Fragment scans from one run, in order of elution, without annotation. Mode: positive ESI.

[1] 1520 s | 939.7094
- dominant [>40%]: 939.7092
- minor [<10%]: 309.2789,657.4551,937.6708

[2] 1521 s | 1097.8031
- dominant [>40%]: 1097.8025
- minor [<10%]: 533.2921,771.5206,815.5469,816.5505,817.5504,887.5693,888.5748,901.5807,902.5815

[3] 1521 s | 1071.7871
- dominant [>40%]: 1071.7867
- minor [<10%]: 789.5311,790.5377,815.5510,1069.7523

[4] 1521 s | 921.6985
- dominant [>40%]: 921.7000
- minor [<10%]: 639.4426,711.4636

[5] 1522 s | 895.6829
- dominant [>40%]: 895.6824

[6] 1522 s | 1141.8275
- dominant [>40%]: 1141.8290
- minor [<10%]: 859.5731,860.5783,861.5796,931.5937

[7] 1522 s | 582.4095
- dominant [>40%]: 582.4090

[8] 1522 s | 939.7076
- dominant [>40%]: 939.7089
- minor [<10%]: 937.6705

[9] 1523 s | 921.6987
- dominant [>40%]: 921.6979
- minor [<10%]: 639.4439,711.4662

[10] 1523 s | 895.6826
- dominant [>40%]: 895.6826
- minor [<10%]: 893.6412

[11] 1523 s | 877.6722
- dominant [>40%]: 877.6729
- minor [<10%]: 226.9513,667.4338

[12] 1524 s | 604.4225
- dominant [>40%]: 604.4228
- minor [<10%]: 569.3990,569.9041

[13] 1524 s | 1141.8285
- dominant [>40%]: 1141.8282
- minor [<10%]: 859.5732,860.5778,861.5820,931.5955,945.6133

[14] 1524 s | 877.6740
- dominant [>40%]: 877.6740
- minor [<10%]: 226.9521

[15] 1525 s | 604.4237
- dominant [>40%]: 604.4231

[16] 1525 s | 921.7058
- dominant [>40%]: 921.6989
- minor [<10%]: 604.4226,604.9255,639.4431,711.4669

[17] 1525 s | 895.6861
- dominant [>40%]: 895.6836
- minor [<10%]: 893.6480

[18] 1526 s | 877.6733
- dominant [>40%]: 877.6734
- minor [<10%]: 226.9518

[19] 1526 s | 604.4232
- dominant [>40%]: 604.4231
- minor [<10%]: 309.2788

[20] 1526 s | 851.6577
- dominant [>40%]: 851.6575

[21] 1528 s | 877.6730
- dominant [>40%]: 877.6734
- minor [<10%]: 226.9515

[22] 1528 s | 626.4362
- dominant [>40%]: 626.4366
- minor [<10%]: 309.2790,591.4153,591.9176

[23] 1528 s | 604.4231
- dominant [>40%]: 604.4229
- minor [<10%]: 309.2794

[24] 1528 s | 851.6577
- dominant [>40%]: 851.6573

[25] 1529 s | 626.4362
- dominant [>40%]: 626.4368
- minor [<10%]: 309.2799,591.4149

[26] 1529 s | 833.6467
- dominant [>40%]: 833.6478
- minor [<10%]: 226.9523,626.9384,627.4388

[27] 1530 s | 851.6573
- dominant [>40%]: 851.6570
- minor [<10%]: 226.9524

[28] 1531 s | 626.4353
- dominant [>40%]: 626.4358
- minor [<10%]: 309.2789

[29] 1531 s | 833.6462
- dominant [>40%]: 833.6468
- minor [<10%]: 90.9768,226.9509,626.4371,626.9376,627.4402

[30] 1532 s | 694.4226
- dominant [>40%]: 626.4354,626.9377
- intermediate [10-40%]: 627.4398
- minor [<10%]: 627.9386,629.4497

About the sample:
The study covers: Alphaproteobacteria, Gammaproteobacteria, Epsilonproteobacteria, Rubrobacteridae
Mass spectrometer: maXis
Preparation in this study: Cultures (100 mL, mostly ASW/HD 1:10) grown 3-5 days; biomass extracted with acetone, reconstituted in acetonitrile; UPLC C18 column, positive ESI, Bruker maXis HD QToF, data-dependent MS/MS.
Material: bacterial cells
Method: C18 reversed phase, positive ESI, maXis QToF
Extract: acetone extract of biomass
Dataset: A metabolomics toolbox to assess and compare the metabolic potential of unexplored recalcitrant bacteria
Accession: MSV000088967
